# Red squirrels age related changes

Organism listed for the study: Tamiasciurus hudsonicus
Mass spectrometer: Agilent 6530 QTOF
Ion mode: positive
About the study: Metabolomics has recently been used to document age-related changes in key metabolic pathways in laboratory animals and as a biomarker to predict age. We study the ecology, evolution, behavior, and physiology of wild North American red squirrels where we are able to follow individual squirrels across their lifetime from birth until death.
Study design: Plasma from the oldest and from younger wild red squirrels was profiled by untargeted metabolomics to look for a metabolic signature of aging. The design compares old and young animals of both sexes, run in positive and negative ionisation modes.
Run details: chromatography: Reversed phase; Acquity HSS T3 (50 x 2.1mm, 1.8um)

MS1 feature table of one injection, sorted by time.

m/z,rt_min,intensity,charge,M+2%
549.567,22.98,6.6e3,-,-
384.281,22.98,5.9e3,-,-
625.593,22.98,5.8e3,-,-
337.246,22.98,5.4e3,-,-
932.002,22.98,4.8e3,1,-
820.777,22.98,4.5e3,-,-
368.279,22.98,4.5e3,-,-
659.636,22.98,4.2e3,-,-
676.617,22.98,3.4e3,-,-
523.554,22.99,1.3e4,-,-
922.269,22.99,5.7e3,-,-
653.616,22.99,4.7e3,-,-
340.254,22.99,4.4e3,-,-
904.983,22.99,4.0e3,-,-
946.013,22.99,3.7e3,1,-
866.813,22.99,3.4e3,-,-
293.294,22.99,1.6e4,1,-
629.622,22.99,1.2e4,1,-
411.333,22.99,1.1e4,-,-
583.395,22.99,3.8e3,-,-
892.945,22.99,3.6e3,-,-
315.296,22.99,3.3e3,-,-
495.513,23.00,2.2e4,-,-
496.485,23.00,9.0e3,-,-
333.338,23.00,8.3e3,1,-
371.297,23.00,5.0e3,-,-
891.954,23.00,4.9e3,-,-
915.962,23.00,4.7e3,-,-
349.335,23.00,4.6e3,-,-
768.720,23.00,3.5e3,-,-
181.636,23.00,3.2e3,-,-
475.471,23.01,1.2e4,-,-
503.511,23.01,5.1e3,-,-
476.483,23.02,4.1e3,-,-
168.994,23.03,2.2e4,1,-
599.613,23.03,2.1e4,1,-
875.027,23.03,7.9e3,-,-
474.467,23.04,8.1e3,-,-
127.959,23.04,6.5e3,-,-
295.267,23.04,3.6e3,-,-
167.024,23.04,3.5e3,-,-
625.568,23.04,3.3e3,-,-
84.953,23.04,2.3e4,-,-
145.960,23.04,1.6e4,-,-
99.965,23.04,1.4e4,-,-
672.607,23.04,4.7e3,2,-
142.995,23.04,4.6e3,-,-
174.971,23.04,4.6e3,-,-
182.986,23.04,4.5e3,-,-
116.985,23.04,4.5e3,-,-
309.263,23.04,4.0e3,-,-
694.635,23.04,3.8e3,-,-
917.975,23.04,3.3e3,-,-
547.561,23.05,8.5e3,-,-
409.321,23.05,8.3e3,-,-
650.583,23.05,7.8e3,2,-
628.570,23.05,7.4e3,2,-
567.544,23.05,5.6e3,-,-
173.974,23.05,5.5e3,-,-
642.573,23.05,4.6e3,-,-
469.468,23.05,4.5e3,-,-
815.788,23.05,3.6e3,-,-
350.303,23.05,3.4e3,-,-
279.274,23.06,2.1e4,-,-
639.617,23.06,1.1e4,-,-
790.772,23.06,1.1e4,1,-
251.235,23.06,9.4e3,-,-
141.965,23.06,9.2e3,-,-
601.642,23.06,7.0e3,1,-
445.460,23.06,5.5e3,-,-
607.047,23.06,5.0e3,-,-
336.385,23.06,3.7e3,-,-
451.472,23.07,1.2e4,1,-
645.587,23.07,1.0e4,-,-
584.527,23.07,9.3e3,-,-
563.006,23.07,6.6e3,-,-
101.961,23.07,5.5e3,-,-
405.453,23.07,5.1e3,-,-
794.752,23.07,4.4e3,1,-
159.992,23.07,3.9e3,-,-
640.700,23.07,3.6e3,-,-
560.022,23.07,3.5e3,-,-
842.820,23.07,3.2e3,-,-
644.575,23.08,1.9e4,-,-
651.580,23.08,1.9e4,1,-
540.486,23.08,1.2e4,2,-
269.287,23.08,8.8e3,-,-
649.577,23.08,8.1e3,-,-
433.456,23.08,6.9e3,1,-
347.289,23.08,6.2e3,-,-
810.755,23.08,5.4e3,-,-
605.619,23.08,5.0e3,-,-
655.593,23.08,4.4e3,1,-
499.483,23.08,4.4e3,-,-
419.246,23.10,2.3e4,-,-
410.761,23.10,2.0e4,-,-
420.244,23.10,1.2e4,-,-
837.595,23.10,6.0e3,-,-
494.360,23.10,5.0e3,-,-
793.568,23.10,4.7e3,-,-
830.561,23.10,3.3e3,-,-
707.501,23.11,1.0e4,2,-
816.572,23.11,6.0e3,1,-
839.133,23.11,4.2e3,-,-
749.540,23.11,3.5e3,1,-
705.514,23.11,3.3e3,-,-
616.884,23.12,1.2e4,-,-
607.400,23.12,1.0e4,-,-
812.562,23.12,6.2e3,1,-
532.215,23.13,1.9e4,1,15
60.084,23.13,4.3e3,-,-
875.458,23.13,3.5e3,-,-
114.142,23.14,2.2e4,-,-
422.330,23.14,2.0e4,-,-
168.044,23.14,6.9e3,-,-
855.494,23.14,6.0e3,-,-
873.464,23.14,5.0e3,-,-
884.494,23.14,4.4e3,-,-
857.510,23.14,3.8e3,-,-
301.145,23.14,3.3e3,-,-
787.572,23.15,2.2e4,-,-
780.555,23.15,1.3e4,1,23
521.422,23.15,7.8e3,-,-
367.341,23.15,6.6e3,-,-
450.360,23.15,6.4e3,-,-
820.545,23.15,5.9e3,1,-
438.352,23.15,4.3e3,-,-
626.895,23.15,1.4e4,2,-
814.560,23.15,1.0e4,1,-
438.748,23.15,7.0e3,-,-
597.910,23.15,6.8e3,1,-
628.894,23.15,4.7e3,-,-
786.578,23.15,3.2e3,-,-
612.886,23.16,7.4e3,-,-
808.557,23.16,5.4e3,-,-
607.897,23.16,5.1e3,2,-
658.457,23.16,4.3e3,2,-
689.499,23.16,3.6e3,1,-
865.518,23.17,1.2e4,-,-
883.492,23.17,8.6e3,-,-
708.504,23.17,7.1e3,2,-
772.548,23.17,6.9e3,-,-
885.492,23.17,4.9e3,-,-
842.587,23.17,4.3e3,-,-
847.588,23.17,3.3e3,1,-
562.441,23.17,3.2e3,-,-
519.403,23.18,1.8e4,-,-
420.245,23.18,1.5e4,2,-
431.758,23.18,4.1e3,2,-
493.212,23.19,2.3e4,1,41
475.240,23.19,1.2e4,1,-
756.554,23.19,1.2e4,1,29
341.247,23.19,1.2e4,-,-
256.146,23.19,1.1e4,2,-
374.248,23.19,9.1e3,2,-
358.134,23.19,6.0e3,-,-
418.246,23.19,4.6e3,2,-
568.395,23.19,4.0e3,2,-
179.111,23.19,3.9e3,-,-
491.212,23.19,3.7e3,-,-
538.426,23.20,1.8e4,1,11
235.633,23.20,7.7e3,2,-
846.574,23.20,4.3e3,-,-
332.116,23.20,3.6e3,-,-
184.985,23.20,1.3e4,-,-
653.429,23.20,1.2e4,-,-
282.252,23.20,6.0e3,-,-
655.428,23.20,5.8e3,1,-
823.570,23.20,5.8e3,-,-
496.346,23.20,4.8e3,-,-
513.372,23.20,4.5e3,-,-
370.356,23.20,4.5e3,-,-
647.431,23.20,3.8e3,-,-
477.392,23.20,3.1e3,-,-
822.793,23.24,1.3e4,-,-
671.744,23.24,1.2e4,-,-
856.801,23.24,6.6e3,-,-
380.301,23.24,5.8e3,-,-
923.012,23.24,4.4e3,-,-
383.304,23.24,3.5e3,-,-
369.352,23.26,8.3e3,-,-
571.432,23.26,8.2e3,1,-
421.326,23.26,5.8e3,-,-
182.630,23.26,5.4e3,2,-
589.445,23.26,5.2e3,-,-
601.893,23.26,5.2e3,-,-
408.251,23.26,4.8e3,-,-
256.146,23.26,4.0e3,-,-
524.377,23.26,3.6e3,-,-
569.418,23.26,3.1e3,-,-
793.537,23.27,6.0e3,2,-
854.514,23.27,4.9e3,-,-
378.779,23.27,4.2e3,2,-
475.368,23.27,3.4e3,-,-
84.960,23.28,2.2e4,-,-
345.279,23.28,1.6e4,1,-
367.261,23.28,1.5e4,1,-
881.746,23.28,9.1e3,-,-
493.210,23.28,6.8e3,-,-
455.349,23.28,6.3e3,-,-
